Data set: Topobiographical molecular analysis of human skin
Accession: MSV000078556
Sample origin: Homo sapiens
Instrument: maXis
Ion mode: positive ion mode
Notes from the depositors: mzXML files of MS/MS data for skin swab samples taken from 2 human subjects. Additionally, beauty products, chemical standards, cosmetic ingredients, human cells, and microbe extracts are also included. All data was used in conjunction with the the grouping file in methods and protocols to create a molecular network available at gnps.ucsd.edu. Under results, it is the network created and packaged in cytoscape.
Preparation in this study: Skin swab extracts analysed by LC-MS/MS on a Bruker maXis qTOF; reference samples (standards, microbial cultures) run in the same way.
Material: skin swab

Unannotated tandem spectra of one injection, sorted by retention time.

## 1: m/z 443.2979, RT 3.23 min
233.0789 ... 999
234.0813 ... 226
437.2386 ... 108
434.7585 ... 85
437.7445 ... 82
426.7515 ... 70
441.2111 ... 70
177.1121 ... 63
296.1509 ... 63
133.0868 ... 55
441.2436 ... 55
426.2373 ... 53
184.1067 ... 47
423.7971 ... 45

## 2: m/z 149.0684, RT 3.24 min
105.0330 ... 999
110.9713 ... 90
112.9529 ... 86
147.0446 ... 86
106.0365 ... 78

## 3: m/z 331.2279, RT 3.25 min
149.0592 ... 999
228.1605 ... 438
203.1228 ... 215
134.1022 ... 206
193.0529 ... 198
232.0704 ... 190
256.9261 ... 190
280.0370 ... 190
99.0436 ... 173
114.9948 ... 173
105.0291 ... 165
107.0873 ... 165
124.0858 ... 165
141.0627 ... 165

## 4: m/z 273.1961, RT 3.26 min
237.1600 ... 999
255.1718 ... 621
168.1369 ... 230
167.0641 ... 104
225.0403 ... 90
258.1385 ... 90
168.1039 ... 83
241.1682 ... 83
205.1367 ... 79
239.1594 ... 79
194.1537 ... 75
210.1501 ... 75
228.1636 ... 75
257.1715 ... 75

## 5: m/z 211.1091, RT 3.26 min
149.0596 ... 999
105.0332 ... 378
150.0628 ... 105
106.0373 ... 50

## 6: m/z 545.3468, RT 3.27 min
337.1051 ... 999
233.0783 ... 607
181.0496 ... 488
343.0988 ... 304
133.0851 ... 207
177.1120 ... 189
283.1740 ... 189
234.0808 ... 180
338.1066 ... 176
155.0692 ... 167
182.0533 ... 145
335.1813 ... 136
339.1106 ... 136
540.8164 ... 123

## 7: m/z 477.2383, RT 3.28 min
297.1484 ... 999
279.1380 ... 633
298.1510 ... 319
223.0766 ... 171
280.1401 ... 156
199.0744 ... 140
237.0900 ... 121
211.0766 ... 115
219.0812 ... 93
232.0839 ... 90
249.0893 ... 86
315.1555 ... 85
238.0928 ... 81
210.0681 ... 80

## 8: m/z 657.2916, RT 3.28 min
181.0490 ... 999
343.1011 ... 367
655.3535 ... 260
182.0514 ... 146
344.0998 ... 127
199.0596 ... 109
183.0489 ... 107
133.0850 ... 94
140.0468 ... 87
211.0779 ... 83
325.0905 ... 79
279.1390 ... 72
297.1451 ... 68
155.0957 ... 63

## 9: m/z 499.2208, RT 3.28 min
151.0391 ... 999
185.0782 ... 209
153.0535 ... 153
169.0487 ... 146
313.0952 ... 130
485.2603 ... 114
423.9197 ... 110
314.0990 ... 106
326.7060 ... 106
496.6920 ... 106
316.6719 ... 98
289.1141 ... 94
321.1347 ... 94
139.0768 ... 90

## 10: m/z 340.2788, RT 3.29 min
163.0760 ... 999
276.7289 ... 554
105.0326 ... 451
338.1044 ... 429
210.1487 ... 407
331.2515 ... 206
331.7563 ... 206
100.1123 ... 196
182.1535 ... 196
338.2007 ... 185
227.1776 ... 179
338.3422 ... 179
199.1803 ... 174
172.1570 ... 152

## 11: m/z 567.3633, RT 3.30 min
404.2310 ... 999
556.8052 ... 770
565.3193 ... 770
507.2711 ... 728
564.8160 ... 728
530.1178 ... 708
515.1962 ... 666
133.0846 ... 645
492.2842 ... 624
365.1365 ... 604
265.1468 ... 583
565.0005 ... 562
556.3041 ... 541
110.0725 ... 521

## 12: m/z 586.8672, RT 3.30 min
578.3218 ... 999
584.8591 ... 950
584.3613 ... 823
578.8199 ... 802
575.8436 ... 718
579.3169 ... 486
576.8449 ... 429
576.3475 ... 394
305.1556 ... 352
177.1151 ... 331
393.2010 ... 317
173.0786 ... 274
567.8247 ... 267
134.0884 ... 246

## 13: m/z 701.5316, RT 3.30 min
699.3823 ... 999
683.4761 ... 566
699.2247 ... 522
238.1551 ... 417
465.1989 ... 417
408.2039 ... 403
534.1721 ... 403
279.1063 ... 373
193.0750 ... 358
283.1581 ... 358
242.1573 ... 343
309.0935 ... 343
484.1792 ... 343
690.0776 ... 343

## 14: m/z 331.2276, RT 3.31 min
149.0592 ... 999
119.0848 ... 416
150.0657 ... 362
329.1982 ... 327
329.1640 ... 309
287.1280 ... 265
201.1018 ... 230
218.1742 ... 221
277.1725 ... 221
151.0421 ... 212
135.0548 ... 203
165.1270 ... 203
91.0531 ... 194
105.0826 ... 194

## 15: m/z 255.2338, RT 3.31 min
187.1676 ... 999
219.2061 ... 883
239.1248 ... 743
123.1148 ... 720
237.2219 ... 697
149.0694 ... 651
163.1098 ... 604
166.0941 ... 581
132.9948 ... 535
111.0781 ... 511
116.0825 ... 511
163.0438 ... 511
230.0486 ... 511
237.1191 ... 511

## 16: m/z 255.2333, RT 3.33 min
123.1163 ... 999
253.1367 ... 677
195.0997 ... 525
214.0502 ... 491
99.0416 ... 457
242.1016 ... 440
189.0928 ... 423
201.1808 ... 406
209.0851 ... 406
237.1570 ... 406
237.1842 ... 406
107.0873 ... 390
219.1008 ... 390
103.0776 ... 372

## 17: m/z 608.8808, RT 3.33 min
606.3693 ... 999
606.8686 ... 813
600.3315 ... 419
601.3411 ... 419
597.8586 ... 395
133.0840 ... 385
261.1308 ... 376
313.0880 ... 333
607.3780 ... 309
600.8375 ... 295
598.3543 ... 290
598.8558 ... 290
437.2395 ... 224
481.2613 ... 195

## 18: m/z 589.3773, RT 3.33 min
133.0850 ... 999
587.3352 ... 877
587.8380 ... 829
156.0851 ... 780
331.1699 ... 780
586.8365 ... 756
177.1162 ... 682
350.7162 ... 634
95.0444 ... 609
193.0833 ... 609
349.1615 ... 609
586.3798 ... 609
233.0740 ... 585
386.2324 ... 585

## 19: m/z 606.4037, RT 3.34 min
600.3339 ... 999
598.3578 ... 485
597.8546 ... 472
349.1849 ... 202
601.3259 ... 202
603.3461 ... 202
589.3418 ... 156
289.0954 ... 148
598.8630 ... 148
481.2691 ... 143
600.8295 ... 143
221.1384 ... 135
371.2194 ... 135
331.1699 ... 126

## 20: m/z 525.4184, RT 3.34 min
210.1498 ... 999
326.2773 ... 638
309.2578 ... 513
523.1417 ... 486
115.0523 ... 416
211.1517 ... 416
230.1059 ... 402
228.1629 ... 388
296.1659 ... 388
436.3198 ... 388
481.2656 ... 388
227.1791 ... 375
453.3797 ... 375
522.6326 ... 375

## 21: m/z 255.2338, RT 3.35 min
123.1145 ... 999
230.0495 ... 627
221.1172 ... 553
117.0893 ... 500
209.1560 ... 404
231.0509 ... 351
154.1538 ... 340
253.1529 ... 329
183.1045 ... 319
198.1468 ... 287
173.1550 ... 266
114.9756 ... 255
133.1001 ... 255
158.1161 ... 255

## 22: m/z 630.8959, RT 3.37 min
628.3845 ... 999
622.3457 ... 759
628.8830 ... 649
619.8701 ... 545
620.3730 ... 406
622.8461 ... 332
623.3507 ... 267
629.3878 ... 252
620.8749 ... 196
393.2094 ... 181
365.1335 ... 163
437.2348 ... 151
133.0860 ... 148
611.8539 ... 142

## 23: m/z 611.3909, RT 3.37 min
133.0854 ... 999
283.1749 ... 970
608.8455 ... 764
609.3389 ... 749
609.8442 ... 573
195.1231 ... 485
501.8185 ... 485
589.8594 ... 470
609.2307 ... 456
239.0857 ... 426
131.0706 ... 412
523.2966 ... 397
371.1370 ... 367
345.1389 ... 353

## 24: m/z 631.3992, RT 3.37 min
628.3805 ... 999
628.8859 ... 851
620.3741 ... 728
133.0852 ... 672
622.3489 ... 586
619.8724 ... 487
622.8477 ... 475
365.1313 ... 376
629.3891 ... 345
623.3434 ... 314
315.1208 ... 296
629.8848 ... 284
331.1763 ... 259
481.2598 ... 240

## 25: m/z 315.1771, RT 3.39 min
279.1378 ... 999
149.0595 ... 308
211.0758 ... 264
242.0897 ... 214
225.0914 ... 211
280.1396 ... 206
237.0909 ... 160
150.0249 ... 155
212.0764 ... 145
107.0481 ... 114
105.0332 ... 97
145.0683 ... 97
153.0673 ... 97
131.0463 ... 94

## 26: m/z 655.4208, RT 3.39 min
652.8765 ... 999
653.3718 ... 818
653.8737 ... 373
644.3638 ... 361
133.0858 ... 284
644.8564 ... 277
305.1570 ... 188
645.3663 ... 181
177.1133 ... 177
652.3382 ... 165
653.2199 ... 158
151.0397 ... 154
261.1291 ... 154
349.1829 ... 142

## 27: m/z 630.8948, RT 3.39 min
628.8820 ... 999
628.3823 ... 773
315.1611 ... 678
297.1515 ... 666
619.8678 ... 666
620.3660 ... 595
133.0872 ... 571
628.7534 ... 559
365.1428 ... 547
111.0427 ... 523
177.1111 ... 488
437.2356 ... 476
622.8403 ... 464
123.0427 ... 452

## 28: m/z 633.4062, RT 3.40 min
630.8587 ... 999
631.8732 ... 858
133.0857 ... 746
287.1472 ... 577
315.1560 ... 563
360.2220 ... 563
623.3464 ... 563
382.2224 ... 521
622.8497 ... 521
280.1390 ... 507
622.3439 ... 507
323.1487 ... 492
272.1452 ... 464
630.3368 ... 450

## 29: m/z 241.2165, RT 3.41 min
123.1181 ... 999
165.0913 ... 661
239.1625 ... 627
187.9082 ... 542
223.1017 ... 491
205.1168 ... 457
218.0890 ... 457
239.2327 ... 457
113.0565 ... 423
212.0740 ... 423
141.1241 ... 390
224.1594 ... 390
237.0666 ... 390
239.1220 ... 390

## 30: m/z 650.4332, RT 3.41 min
337.1063 ... 999
133.0875 ... 537
641.8810 ... 446
644.3564 ... 435
642.3856 ... 354
111.0467 ... 295
375.1963 ... 215
243.1183 ... 209
131.0690 ... 193
642.8907 ... 188
644.8702 ... 188
420.2249 ... 177
646.9446 ... 172
647.3391 ... 172

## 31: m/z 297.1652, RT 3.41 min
257.2474 ... 999
211.0789 ... 315
239.2355 ... 207
279.1356 ... 203
275.2569 ... 192
258.2518 ... 180
295.1543 ... 169
225.0865 ... 158
127.1474 ... 154
183.1072 ... 120
212.0862 ... 101
103.0778 ... 98
119.0487 ... 94
131.1031 ... 90

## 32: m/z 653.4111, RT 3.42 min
650.3926 ... 999
650.8952 ... 854
641.8797 ... 594
642.3777 ... 535
644.3597 ... 430
337.1052 ... 344
133.0836 ... 325
644.8574 ... 315
177.1104 ... 280
651.4025 ... 240
645.3724 ... 230
351.2129 ... 215
305.1639 ... 205
243.1245 ... 190

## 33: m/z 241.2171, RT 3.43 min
183.1496 ... 999
201.1143 ... 803
218.0948 ... 627
239.1241 ... 607
221.1531 ... 588
239.2364 ... 568
137.1347 ... 529
221.2389 ... 509
180.0264 ... 490
144.0679 ... 470
123.1132 ... 450
136.0733 ... 450
183.1018 ... 450
191.0663 ... 450

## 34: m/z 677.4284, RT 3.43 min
674.8863 ... 999
675.3884 ... 604
675.8900 ... 361
666.3699 ... 199
365.1326 ... 192
674.3613 ... 135
337.1039 ... 133
481.2628 ... 120
133.0857 ... 110
666.8749 ... 106
667.4019 ... 106
393.2050 ... 97
313.0926 ... 95
283.1755 ... 87

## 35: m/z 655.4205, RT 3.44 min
652.8719 ... 999
653.3654 ... 576
217.1036 ... 461
653.2224 ... 461
653.8719 ... 410
353.1965 ... 397
578.6065 ... 384
177.1139 ... 371
495.8238 ... 346
514.3075 ... 346
652.3483 ... 346
211.0705 ... 333
376.2406 ... 333
611.3492 ... 333

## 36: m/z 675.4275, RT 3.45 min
672.4092 ... 999
365.1384 ... 560
672.9119 ... 475
177.1125 ... 369
133.0855 ... 357
181.0477 ... 353
663.8888 ... 329
673.4095 ... 317
343.1016 ... 292
666.8745 ... 260
673.9119 ... 260
305.1520 ... 219
666.3748 ... 203
393.2077 ... 195

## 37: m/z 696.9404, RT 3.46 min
694.4191 ... 999
694.9241 ... 750
688.3826 ... 326
695.4271 ... 320
133.0849 ... 296
685.9133 ... 293
686.4055 ... 279
243.1244 ... 142
265.1643 ... 122
375.2041 ... 116
686.9122 ... 110
688.8917 ... 110
337.1082 ... 107
694.0605 ... 101

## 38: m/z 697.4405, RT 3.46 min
694.4239 ... 999
694.9187 ... 909
695.4288 ... 537
685.9035 ... 270
393.2114 ... 266
686.4121 ... 262
111.0430 ... 235
133.0853 ... 235
695.9302 ... 219
688.8771 ... 196
177.1133 ... 168
695.2277 ... 161
695.7298 ... 157
437.2344 ... 153

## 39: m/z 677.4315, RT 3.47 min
674.8833 ... 999
313.0949 ... 912
675.3870 ... 912
366.1385 ... 792
133.0862 ... 760
181.0498 ... 749
365.1345 ... 738
182.0561 ... 532
337.1032 ... 478
151.0403 ... 369
338.1076 ... 369
661.2461 ... 358
666.3666 ... 358
675.8918 ... 358

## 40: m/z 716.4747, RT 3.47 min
181.0495 ... 999
569.3087 ... 881
195.1303 ... 842
708.4136 ... 842
133.0834 ... 666
305.1650 ... 666
481.2510 ... 646
177.1070 ... 588
498.7945 ... 549
651.3161 ... 549
673.2496 ... 549
232.1219 ... 529
707.9191 ... 529
379.2083 ... 509

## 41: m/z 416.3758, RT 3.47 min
272.2043 ... 999
133.0744 ... 838
195.0609 ... 838
210.1473 ... 838
266.1893 ... 805
368.0944 ... 805
136.0756 ... 773
144.0751 ... 773
184.1418 ... 773
185.1305 ... 773
205.0855 ... 773
257.2290 ... 773
184.0959 ... 741
305.1808 ... 741

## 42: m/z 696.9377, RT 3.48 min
694.9265 ... 999
694.4203 ... 833
695.4240 ... 471
686.9131 ... 329
686.4127 ... 209
694.6995 ... 183
133.0847 ... 181
685.9110 ... 173
688.8935 ... 163
688.3881 ... 143
393.2091 ... 132
695.3322 ... 132
481.2598 ... 117
337.1023 ... 107

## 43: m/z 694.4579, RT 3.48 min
133.0850 ... 999
688.8938 ... 893
481.2601 ... 635
689.3929 ... 611
686.4175 ... 588
686.9130 ... 564
137.0631 ... 552
688.3969 ... 423
351.2202 ... 388
685.9177 ... 388
144.0799 ... 364
687.4169 ... 364
243.9023 ... 341
656.4611 ... 341

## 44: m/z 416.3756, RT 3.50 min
115.0588 ... 999
371.1906 ... 963
98.1021 ... 928
309.2090 ... 892
379.0689 ... 892
109.0674 ... 856
327.1930 ... 856
398.4559 ... 821
208.1117 ... 785
345.2349 ... 785
117.0700 ... 750
212.1580 ... 750
340.2586 ... 750
155.1056 ... 714

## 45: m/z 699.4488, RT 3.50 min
697.3917 ... 999
133.0882 ... 794
157.0828 ... 679
696.8878 ... 641
283.1766 ... 513
365.1366 ... 513
163.0726 ... 487
697.4752 ... 474
241.0665 ... 410
277.1832 ... 410
697.2404 ... 397
422.1084 ... 372
230.1693 ... 333
239.1424 ... 333

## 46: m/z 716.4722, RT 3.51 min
707.9279 ... 999
714.5038 ... 733
708.4225 ... 637
437.2389 ... 595
181.0510 ... 521
242.1852 ... 478
177.1104 ... 446
710.4082 ... 446
525.2880 ... 425
239.1472 ... 404
133.0866 ... 393
225.1104 ... 361
709.4405 ... 361
393.2058 ... 329

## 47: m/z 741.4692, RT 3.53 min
738.9484 ... 999
133.0859 ... 645
738.4515 ... 550
739.4528 ... 468
393.2081 ... 272
730.4737 ... 239
481.2621 ... 229
525.2943 ... 225
730.4365 ... 225
738.8859 ... 225
260.1055 ... 201
221.1345 ... 182
423.2079 ... 182
732.4117 ... 177

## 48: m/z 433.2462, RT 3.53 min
307.1687 ... 999
107.0492 ... 540
361.1803 ... 412
308.1700 ... 342
187.1123 ... 222
349.1803 ... 205
147.0793 ... 178
131.0501 ... 169
182.0871 ... 129
145.0636 ... 108
203.0678 ... 108
210.1452 ... 108
305.1487 ... 108
350.1841 ... 108

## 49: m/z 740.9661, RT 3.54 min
738.4509 ... 999
738.9438 ... 873
133.0863 ... 545
730.4365 ... 545
739.2236 ... 440
729.9299 ... 405
739.3100 ... 328
221.1397 ... 286
732.9042 ... 286
739.4556 ... 286
321.1670 ... 258
243.1204 ... 238
569.3162 ... 210
609.3123 ... 210

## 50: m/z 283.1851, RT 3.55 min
107.0486 ... 999
189.1272 ... 436
133.0645 ... 224
123.0450 ... 181
108.0509 ... 173
281.1538 ... 173
117.0929 ... 159
117.0685 ... 153
225.0947 ... 133
105.0705 ... 130
265.2535 ... 130
103.0747 ... 110
213.0932 ... 105
125.0979 ... 102

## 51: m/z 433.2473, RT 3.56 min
307.1694 ... 999
107.0490 ... 482
349.1808 ... 250
308.1733 ... 241
131.0491 ... 232
361.1792 ... 181
187.1113 ... 119
133.0642 ... 108
145.0642 ... 99
362.1815 ... 92
157.0647 ... 87
380.2026 ... 87
203.0699 ... 85
235.0949 ... 78

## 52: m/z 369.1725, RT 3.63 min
367.2082 ... 999
181.1245 ... 292
270.7957 ... 211
295.2019 ... 211
110.0621 ... 190
175.1349 ... 190
349.1988 ... 190
125.0972 ... 182
114.0931 ... 175
206.0547 ... 168
268.1716 ... 168
316.1698 ... 168
105.0714 ... 160
194.0847 ... 160

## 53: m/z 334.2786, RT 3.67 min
149.0616 ... 999
325.7441 ... 999
170.1543 ... 801
326.2513 ... 538
182.1529 ... 483
199.1799 ... 483
120.0806 ... 395
109.0653 ... 351
150.0648 ... 351
209.1628 ... 329
271.1818 ... 296
255.1224 ... 285
262.2080 ... 285
262.7177 ... 285

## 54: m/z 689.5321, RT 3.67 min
579.5779 ... 999
120.0792 ... 972
678.9078 ... 916
165.0938 ... 888
177.1104 ... 833
146.1011 ... 805
343.1017 ... 805
243.1670 ... 777
398.0075 ... 777
401.2228 ... 777
683.5960 ... 777
411.1517 ... 749
673.0845 ... 749
327.1841 ... 694

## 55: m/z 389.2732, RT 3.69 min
369.2400 ... 999
149.0247 ... 775
387.1767 ... 714
370.2411 ... 653
133.0888 ... 530
373.1892 ... 530
203.0888 ... 510
171.1016 ... 490
192.0462 ... 490
233.1438 ... 490
335.9229 ... 490
211.0936 ... 469
259.2097 ... 469
370.1247 ... 469

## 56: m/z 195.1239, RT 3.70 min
125.0349 ... 999
139.0494 ... 515
177.1033 ... 439
123.0207 ... 378
193.0852 ... 378
128.9517 ... 363
105.0296 ... 348
133.0430 ... 348
151.0543 ... 333
154.9694 ... 333
142.0859 ... 303
131.9491 ... 288
141.9756 ... 288
150.0054 ... 288

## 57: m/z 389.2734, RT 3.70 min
149.0231 ... 999
195.1099 ... 506
373.1807 ... 432
351.2176 ... 395
387.2384 ... 370
123.0824 ... 345
242.2006 ... 345
334.2270 ... 345
134.0608 ... 321
351.2526 ... 321
370.2325 ... 321
219.1032 ... 308
295.1165 ... 308
217.0480 ... 296

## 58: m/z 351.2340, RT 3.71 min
349.2035 ... 999
333.2972 ... 533
277.2196 ... 516
327.7598 ... 433
112.0883 ... 400
349.2554 ... 400
183.0938 ... 383
257.2386 ... 383
106.0714 ... 366
117.0678 ... 366
275.2172 ... 366
196.1258 ... 333
105.0317 ... 316
112.9910 ... 316

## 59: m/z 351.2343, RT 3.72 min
349.2027 ... 999
333.2021 ... 671
349.1650 ... 475
139.0721 ... 426
272.0381 ... 426
139.0510 ... 393
262.1307 ... 393
288.1530 ... 393
209.1023 ... 377
224.1465 ... 377
99.0436 ... 360
109.0632 ... 360
117.0678 ... 360
148.1024 ... 360

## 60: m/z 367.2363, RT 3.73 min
365.1368 ... 999
365.1911 ... 345
195.1098 ... 242
139.0463 ... 95
336.0031 ... 95
365.2285 ... 95
305.1946 ... 92
95.8622 ... 88
124.0504 ... 88
186.1273 ... 84
223.1298 ... 84
228.1258 ... 84
158.0411 ... 81
253.1921 ... 81
